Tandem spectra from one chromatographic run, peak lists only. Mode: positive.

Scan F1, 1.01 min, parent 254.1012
strong (>30%): 172.0969 254.1018
medium (5-30%): 173.0993 186.1140 194.0770
weak (<5%): 220.0775 238.0880

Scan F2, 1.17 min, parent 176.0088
strong (>30%): 107.0016 116.0053 146.0067
medium (5-30%): 90.9873 97.9942 117.0018 118.0034 125.0107 137.0013 143.0700 147.0053 148.0012 155.0108 158.0935

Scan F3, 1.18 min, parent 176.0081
strong (>30%): 106.9993 116.0054 125.0100 146.0072
medium (5-30%): 97.9939 99.9902 101.0043 117.0031 126.0110 137.0019 137.9993 143.0745 147.0041 155.0093

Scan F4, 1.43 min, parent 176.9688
strong (>30%): 101.0030 116.0049 146.0067
medium (5-30%): 97.9959 98.9857 106.9984 107.9958 108.9977 117.0018 118.0038 125.0105 126.0076 137.0000 147.0015

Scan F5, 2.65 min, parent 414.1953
strong (>30%): 268.1375 414.1948
medium (5-30%): 109.1024 151.0567 152.0522 250.1264 269.1390 270.1329
weak (<5%): 99.0443 105.0714 107.0844 135.0812 140.0529 240.0801

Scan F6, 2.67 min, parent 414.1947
strong (>30%): 268.1372 414.1956
medium (5-30%): 250.1269 266.1221 269.1406
weak (<5%): 105.0679 107.0848 117.0704 140.0513 151.0564 152.0521 166.0599 270.1343 412.1761

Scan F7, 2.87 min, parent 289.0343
strong (>30%): 273.0034 275.0009 289.0344
medium (5-30%): 209.1071 274.0092 276.0070
weak (<5%): 105.0703 210.1140 242.1037 245.9785 260.9677 262.9615 263.0013 277.0117

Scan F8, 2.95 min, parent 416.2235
strong (>30%): 416.2247
medium (5-30%): 105.0718 109.0625 109.1007 131.0831 139.0756 143.0828 161.0957 163.1091 229.1197 414.2123
weak (<5%): 163.0758 216.1038 402.2361

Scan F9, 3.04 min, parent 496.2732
strong (>30%): 350.2160 496.2732
medium (5-30%): 351.2193 352.2173
weak (<5%): 105.0699 131.0849 140.0541 143.0851 152.0539 300.1781 318.1894 332.2038

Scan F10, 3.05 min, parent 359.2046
strong (>30%): 344.2052
medium (5-30%): 97.0115 105.0696 134.0954 140.0543 152.0525 177.0877 207.0987 283.1522 345.2052
weak (<5%): 129.0697 131.0863 145.0997 180.0863

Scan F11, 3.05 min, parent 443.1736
strong (>30%): 443.1737
medium (5-30%): 151.0732 177.0653 180.0485 189.0651 227.0823 238.0804 267.1110 278.1051 293.1247 303.0884 307.1422 349.1574 441.1996

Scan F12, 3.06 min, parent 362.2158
strong (>30%): 344.2039 362.2151
medium (5-30%): 345.2067 346.2067 360.2335
weak (<5%): 105.0678 117.0694 134.0941 139.0570 141.0703 157.1009 163.1086 166.0672 191.1383

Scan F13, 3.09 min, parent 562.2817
strong (>30%): 562.2808
medium (5-30%): 109.0996 155.0315 165.0890 337.2349 416.2390 498.2822 499.2844
weak (<5%): 147.1134 181.1229 188.1050 205.0974 336.2341 352.2235

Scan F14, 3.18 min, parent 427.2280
strong (>30%): 427.2287
medium (5-30%): 105.0690 107.0485 107.0787 109.0999 135.0802 159.0874 168.0435 175.0767 186.1000 408.2192 409.2254 425.1800 425.2236

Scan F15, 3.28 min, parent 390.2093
strong (>30%): 358.2203 359.2232 390.2091
medium (5-30%): 97.0089 99.0270 161.0597 172.1119 178.0732 232.1079 251.1669 274.1591 326.2025 374.2159 388.1844

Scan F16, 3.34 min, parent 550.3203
strong (>30%): 386.2504 404.2613 550.3198
medium (5-30%): 131.0843 140.0524 224.1098 354.2251 387.2527 405.2648 406.2617
weak (<5%): 105.0698 119.0851 143.0847 152.0540

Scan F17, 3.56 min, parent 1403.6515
strong (>30%): 649.3180 713.3188 714.3213
medium (5-30%): 650.3185 651.3210 652.3334 715.3216 716.3156

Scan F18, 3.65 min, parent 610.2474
strong (>30%): 330.2433 498.2844 610.2467
medium (5-30%): 230.1877 312.2314 331.2457 352.2218 499.2827
weak (<5%): 119.0852 135.1202 244.1728 248.2001 416.2358 500.2894

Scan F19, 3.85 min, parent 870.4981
strong (>30%): 870.4985
medium (5-30%): 251.1250 356.2174 384.2126 437.1924 444.2363 453.1685 502.3392 520.3352 554.3394 560.3154 612.3537 642.3630 643.3696

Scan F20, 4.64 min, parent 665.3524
strong (>30%): 665.3543
medium (5-30%): 410.2128 496.2795 579.2731 580.2745 637.3541
weak (<5%): 351.1480

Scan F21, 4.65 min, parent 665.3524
strong (>30%): 665.3515
medium (5-30%): 482.2239 496.2766 568.2983 579.2776 580.2787
weak (<5%): 325.1494 337.1781 369.1754 410.2012 484.2220 484.2484 497.2827 580.3545

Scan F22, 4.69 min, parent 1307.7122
strong (>30%): 665.3511 666.3509
medium (5-30%): 667.3545 761.2867
weak (<5%): 681.0150

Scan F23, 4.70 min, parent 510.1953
strong (>30%): 398.2287 510.1952
medium (5-30%): 143.0869 159.0782 172.0986 177.0908 220.1257 234.0947 245.1187 358.2369 376.2505 380.2245 399.2304

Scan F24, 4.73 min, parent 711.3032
strong (>30%): 711.3040
medium (5-30%): 142.0851 170.0858 341.6710 342.6594 350.1738 353.1693 428.1674 512.2387 625.2256 626.2278 627.3314 649.3202 683.3143

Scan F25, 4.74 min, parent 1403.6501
strong (>30%): 665.3520 666.3549
medium (5-30%): 667.3569 761.2861 762.2878 763.2852
weak (<5%): 668.3621

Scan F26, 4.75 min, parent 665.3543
strong (>30%): 665.3546
medium (5-30%): 496.2787 579.2811
weak (<5%): 369.1782 410.2056 411.2082 482.2287 484.2440 497.2815 568.2994 569.3030 580.2834 581.2848 637.3556

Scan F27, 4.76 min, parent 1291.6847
strong (>30%): 665.3544 666.3569
medium (5-30%): 643.3697 644.3729 649.3211 650.3245 667.3593
weak (<5%): 645.3749

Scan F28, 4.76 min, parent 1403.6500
strong (>30%): 665.3538 666.3558 761.2881
medium (5-30%): 667.3593 762.2908 763.2896
weak (<5%): 643.3669 649.3293 669.8145 739.3150 761.3901 764.2863

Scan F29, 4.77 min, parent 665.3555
strong (>30%): 665.3555
medium (5-30%): 496.2787 579.2813
weak (<5%): 341.1609 410.2087 482.2270 483.2307 484.2417 497.2820 568.2993 569.3025 580.2838 637.3564 662.8467

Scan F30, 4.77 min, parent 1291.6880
strong (>30%): 665.3554 666.3578
medium (5-30%): 643.3726 644.3760 649.3226 650.3262 667.3599
weak (<5%): 369.2034 645.3759

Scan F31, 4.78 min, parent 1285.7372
strong (>30%): 643.3731 644.3760
medium (5-30%): 369.2038 645.3773 665.3533
weak (<5%): 275.1759 341.2080 370.2052 462.2591 615.3763 649.3211 666.3592

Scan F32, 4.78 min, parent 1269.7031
strong (>30%): 627.3387 643.3719 644.3738
medium (5-30%): 341.2073 353.1716 369.2023 370.2056 615.3765 628.3429 645.3770 649.3218
weak (<5%): 275.1776 462.2625 629.3486

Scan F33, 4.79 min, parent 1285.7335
strong (>30%): 643.3712 644.3724 665.3520
medium (5-30%): 341.2084 369.2032 370.2054 615.3741 645.3739 649.3205
weak (<5%): 462.2594 463.2657 616.3782 625.3630 666.3563

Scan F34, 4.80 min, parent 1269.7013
strong (>30%): 627.3383 643.3710 644.3734
medium (5-30%): 341.2114 353.1703 369.2027 370.2029 615.3734 628.3392 645.3759 649.3201
weak (<5%): 275.1785 354.1734 629.3474

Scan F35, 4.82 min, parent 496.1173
strong (>30%): 143.0648 187.9784 189.9771
medium (5-30%): 112.0206 116.0271 152.0023 153.9994 172.9486 191.9721 352.0582 353.0695 354.0620 356.0550 496.1162

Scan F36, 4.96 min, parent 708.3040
strong (>30%): 649.3188 708.3053
medium (5-30%): 285.1574 337.1755 347.1604 354.1739 413.1663 472.2425 496.2424 552.2684 621.3236 650.3239 651.3214 673.3185

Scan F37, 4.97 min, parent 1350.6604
strong (>30%): 665.3534 666.3584
medium (5-30%): 667.3534 708.3067
weak (<5%): 668.3582

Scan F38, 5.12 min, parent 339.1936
strong (>30%): 339.1932
medium (5-30%): 337.1043
weak (<5%): 277.1797

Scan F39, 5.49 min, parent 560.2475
strong (>30%): 560.2487
medium (5-30%): 123.0409 163.1150 174.0856 219.0697 220.0766 268.1723 366.2392 481.3287 558.2722

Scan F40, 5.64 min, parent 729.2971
strong (>30%): 729.2957
medium (5-30%): 331.1602 361.1306 361.2361 364.1609 436.1717 531.2828 533.2835 564.2645 643.2201 649.3176
weak (<5%): 494.2094 565.2850 659.1901

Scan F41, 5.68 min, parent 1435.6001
strong (>30%): 729.2958 730.2975
medium (5-30%): 731.2945
weak (<5%): 732.2987

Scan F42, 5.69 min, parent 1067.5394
strong (>30%): 729.2952 730.2975
medium (5-30%): 731.2947 732.2992
weak (<5%): 433.1497 708.3188

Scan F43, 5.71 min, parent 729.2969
strong (>30%): 729.2971
medium (5-30%): 531.2781 649.3193
weak (<5%): 275.1358 331.1622 347.1573 361.1351 392.1779 532.2816 563.2493 564.2653 565.2672 643.2260 650.3230

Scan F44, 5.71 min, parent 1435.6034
strong (>30%): 729.2978 730.2987
medium (5-30%): 731.2966
weak (<5%): 732.2975

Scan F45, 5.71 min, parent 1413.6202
strong (>30%): 707.3135 708.3160
medium (5-30%): 405.1517 433.1454 434.1464 659.3121 709.3156 710.3151 729.2964 730.2992
weak (<5%): 627.3370 660.3104 679.3136 731.2869

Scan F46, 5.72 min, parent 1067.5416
strong (>30%): 729.2952 730.2973
medium (5-30%): 731.2974
weak (<5%): 361.2385 649.3238 707.3111 708.3240 732.2975 733.2828

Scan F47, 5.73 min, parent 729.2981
strong (>30%): 729.2974
medium (5-30%): 347.1581 531.2782 564.2682 649.3218
weak (<5%): 289.1163 331.1630 361.1381 392.1785 532.2847 565.2703 607.2719 643.2238 650.3193

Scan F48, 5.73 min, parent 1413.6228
strong (>30%): 707.3132 708.3145 729.2991
medium (5-30%): 433.1479 659.3109 705.3804 709.3132 710.3141 730.2972
weak (<5%): 435.1431 560.2448 628.3390 709.4051 731.2922

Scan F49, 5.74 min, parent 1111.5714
strong (>30%): 405.2620 406.2652 729.2995
medium (5-30%): 708.3057 730.3013 731.2914

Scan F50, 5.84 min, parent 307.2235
strong (>30%): 307.2236
medium (5-30%): 105.0712 128.0611 142.0779 143.0851 147.1170 159.1132 167.0842 169.0987 182.1102 205.1013 209.1334 224.1510 230.9607

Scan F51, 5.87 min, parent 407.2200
strong (>30%): 405.2611 407.2171
medium (5-30%): 168.0542 387.2556

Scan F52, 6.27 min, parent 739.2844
strong (>30%): 170.0810 284.1493 739.2869
medium (5-30%): 142.0847 174.1267 183.1009 188.0921 230.1506 275.1678 285.1550 315.1890 353.1691 389.1244 437.1218

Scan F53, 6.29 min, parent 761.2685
strong (>30%): 761.2675
medium (5-30%): 398.1136 474.1649 531.2776 565.2701 593.2587 594.2679 626.2394 639.2383 649.3195 650.3258 681.2853
weak (<5%): 484.2416 504.2672

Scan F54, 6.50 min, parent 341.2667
strong (>30%): 341.2671
medium (5-30%): 105.0684
weak (<5%): 323.1510

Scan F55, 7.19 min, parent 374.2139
strong (>30%): 195.1218
medium (5-30%): 133.0853 151.0936 177.1089 374.2165
weak (<5%): 179.0799

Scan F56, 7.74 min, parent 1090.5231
strong (>30%): 1090.5244
medium (5-30%): 484.2482 626.2456 649.3212 650.3207 683.3066 714.2722 1072.5190
weak (<5%): 446.1730 531.2814 564.2650 627.2463 715.2874 1074.5035

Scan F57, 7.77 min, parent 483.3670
strong (>30%): 483.3677
medium (5-30%): 172.0989 237.2185 254.0990 255.2365 413.1642 449.2260

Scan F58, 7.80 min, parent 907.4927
strong (>30%): 907.4933
medium (5-30%): 299.1928 432.1992 498.2764 564.2449
weak (<5%): 443.3112 483.3686

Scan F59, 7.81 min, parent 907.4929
strong (>30%): 907.4940
medium (5-30%): 299.1971 432.2005 498.2766 564.2418 565.2466
weak (<5%): 300.1435 483.3584

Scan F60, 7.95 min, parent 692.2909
strong (>30%): 353.1715 692.2901
medium (5-30%): 142.0863 170.0832 275.1766 284.1489 354.1734 390.1306 391.1277 418.1212 480.2728 627.3363 628.3329 664.2908

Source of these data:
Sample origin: Cyanobacteria
Instrument: maXis
Study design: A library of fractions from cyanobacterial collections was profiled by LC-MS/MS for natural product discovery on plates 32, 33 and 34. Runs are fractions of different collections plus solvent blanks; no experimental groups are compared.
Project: Cyanobacteria Plate 32 33 34
MassIVE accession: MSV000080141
